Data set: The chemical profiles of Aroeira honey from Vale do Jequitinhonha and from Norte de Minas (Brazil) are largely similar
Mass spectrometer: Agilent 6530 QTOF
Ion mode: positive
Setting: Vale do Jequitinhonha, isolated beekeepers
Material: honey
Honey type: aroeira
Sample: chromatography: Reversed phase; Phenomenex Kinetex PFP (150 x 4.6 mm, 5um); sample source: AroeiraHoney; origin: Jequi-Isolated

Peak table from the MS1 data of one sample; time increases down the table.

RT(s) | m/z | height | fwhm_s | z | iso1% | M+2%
466 | 165.055 | 1.0e3 | 8 | - | - | -
467 | 146.060 | 2.0e3 | 10 | - | - | -
467 | 150.093 | 1.1e3 | 5 | - | - | -
467 | 279.119 | 1.1e3 | 5 | - | - | -
467 | 201.125 | 9.7e2 | 2 | - | - | -
467 | 149.059 | 1.7e3 | 10 | - | - | -
468 | 201.102 | 1.8e3 | 8 | - | - | -
468 | 140.956 | 1.4e3 | 17 | - | - | -
468 | 363.117 | 1.4e3 | 20 | - | - | -
468 | 150.111 | 9.8e2 | 12 | - | - | -
469 | 152.902 | 1.3e3 | 9 | - | - | -
469 | 277.096 | 1.2e3 | 7 | - | - | -
469 | 154.976 | 9.8e2 | 18 | - | - | -
469 | 262.134 | 2.7e3 | 11 | - | - | -
469 | 167.035 | 1.0e3 | 15 | - | - | -
470 | 241.944 | 2.5e3 | 70 | - | - | -
470 | 265.023 | 1.6e3 | 25 | - | - | -
470 | 188.108 | 1.2e3 | 2 | - | - | -
470 | 265.122 | 1.1e3 | 3 | - | - | -
470 | 264.124 | 2.8e3 | 5 | - | - | -
471 | 253.107 | 2.2e3 | 5 | 1 | 24 | -
471 | 257.094 | 2.0e3 | 5 | - | - | -
471 | 141.957 | 1.1e3 | 6 | - | - | -
471 | 192.100 | 9.8e2 | 5 | - | - | -
471 | 211.152 | 9.5e2 | 4 | - | - | -
471 | 157.076 | 3.9e3 | 5 | - | - | -
471 | 391.284 | 1.8e3 | 45 | - | - | -
471 | 303.166 | 1.3e3 | 3 | - | - | -
471 | 216.979 | 1.1e3 | 40 | - | - | -
471 | 131.069 | 9.9e2 | 5 | - | - | -
472 | 257.090 | 1.7e3 | 4 | - | - | -
472 | 234.150 | 9.7e2 | 3 | - | - | -
472 | 393.297 | 1.5e3 | 42 | - | - | -
472 | 175.085 | 1.5e3 | 7 | - | - | -
472 | 151.111 | 1.2e3 | 4 | - | - | -
472 | 119.069 | 1.1e3 | 3 | - | - | -
473 | 105.034 | 1.2e3 | 8 | - | - | -
473 | 310.130 | 1.5e3 | 5 | - | - | -
473 | 140.959 | 1.4e3 | 5 | - | - | -
473 | 165.056 | 1.1e3 | 5 | - | - | -
473 | 137.965 | 1.0e3 | 10 | - | - | -
474 | 363.114 | 1.1e3 | 13 | - | - | -
474 | 303.147 | 1.0e3 | 10 | - | - | -
474 | 469.131 | 1.1e3 | 4 | - | - | -
474 | 170.993 | 1.0e3 | 11 | - | - | -
475 | 231.120 | 2.5e3 | 14 | - | - | -
475 | 146.060 | 2.1e3 | 7 | - | - | -
475 | 275.110 | 2.8e3 | 13 | - | - | -
475 | 225.109 | 2.1e3 | 18 | - | - | -
475 | 279.162 | 1.3e3 | 7 | - | - | -
475 | 309.098 | 1.2e3 | 5 | - | - | -
475 | 114.067 | 1.0e3 | 5 | - | - | -
476 | 317.114 | 9.9e2 | 3 | - | - | -
476 | 279.122 | 1.5e3 | 3 | - | - | -
476 | 223.099 | 1.3e3 | 5 | - | - | -
476 | 255.268 | 9.8e2 | 9 | - | - | -
477 | 479.166 | 1.7e3 | 4 | - | - | -
477 | 176.072 | 1.6e3 | 4 | - | - | -
477 | 343.136 | 1.4e3 | 4 | - | - | -
477 | 301.191 | 1.3e3 | 5 | - | - | -
477 | 261.043 | 1.0e3 | 5 | - | - | -
477 | 233.139 | 9.5e2 | 3 | - | - | -
477 | 387.162 | 2.7e3 | 4 | 1 | 22 | -
477 | 328.139 | 2.2e3 | 8 | - | - | -
477 | 119.049 | 2.1e3 | 6 | - | - | -
477 | 176.070 | 1.8e3 | 4 | - | - | -
477 | 123.098 | 1.3e3 | 26 | - | - | -
477 | 193.098 | 1.0e3 | 13 | - | - | -
477 | 338.148 | 1.0e3 | 4 | - | - | -
477 | 137.962 | 1.0e3 | 5 | - | - | -
477 | 126.949 | 9.9e2 | 9 | - | - | -
477 | 320.127 | 9.6e2 | 6 | - | - | -
478 | 234.044 | 3.9e3 | 4 | - | - | -
478 | 371.168 | 3.6e3 | 4 | - | - | -
478 | 120.056 | 3.5e3 | 4 | - | - | -
478 | 236.129 | 3.5e3 | 4 | - | - | -
478 | 149.058 | 2.0e3 | 15 | - | - | -
478 | 105.044 | 1.8e3 | 5 | - | - | -
478 | 429.136 | 1.7e3 | 3 | - | - | -
478 | 332.018 | 1.3e3 | 2 | - | - | -
478 | 280.048 | 1.2e3 | 4 | - | - | -
478 | 134.096 | 9.5e2 | 7 | - | - | -
478 | 108.057 | 4.0e3 | 4 | - | - | -
478 | 349.140 | 3.4e3 | 7 | 1 | 30 | -
478 | 218.080 | 2.1e3 | 5 | - | - | -
478 | 359.121 | 2.0e3 | 4 | - | - | -
478 | 365.106 | 2.0e3 | 11 | - | - | -
478 | 391.205 | 1.3e3 | 7 | - | - | -
478 | 368.154 | 1.2e3 | 6 | - | - | -
478 | 192.101 | 1.1e3 | 3 | - | - | -
478 | 147.045 | 1.1e3 | 5 | - | - | -
478 | 499.191 | 9.8e2 | 17 | - | - | -
478 | 533.217 | 9.5e2 | 3 | - | - | -
478 | 108.081 | 9.4e2 | 5 | - | - | -
479 | 360.107 | 2.6e3 | 5 | - | - | -
479 | 117.058 | 2.5e3 | 5 | - | - | -
479 | 517.132 | 1.4e3 | 3 | - | - | -
479 | 138.100 | 1.3e3 | 4 | - | - | -
479 | 324.147 | 1.1e3 | 9 | - | - | -
479 | 122.036 | 1.0e3 | 4 | - | - | -
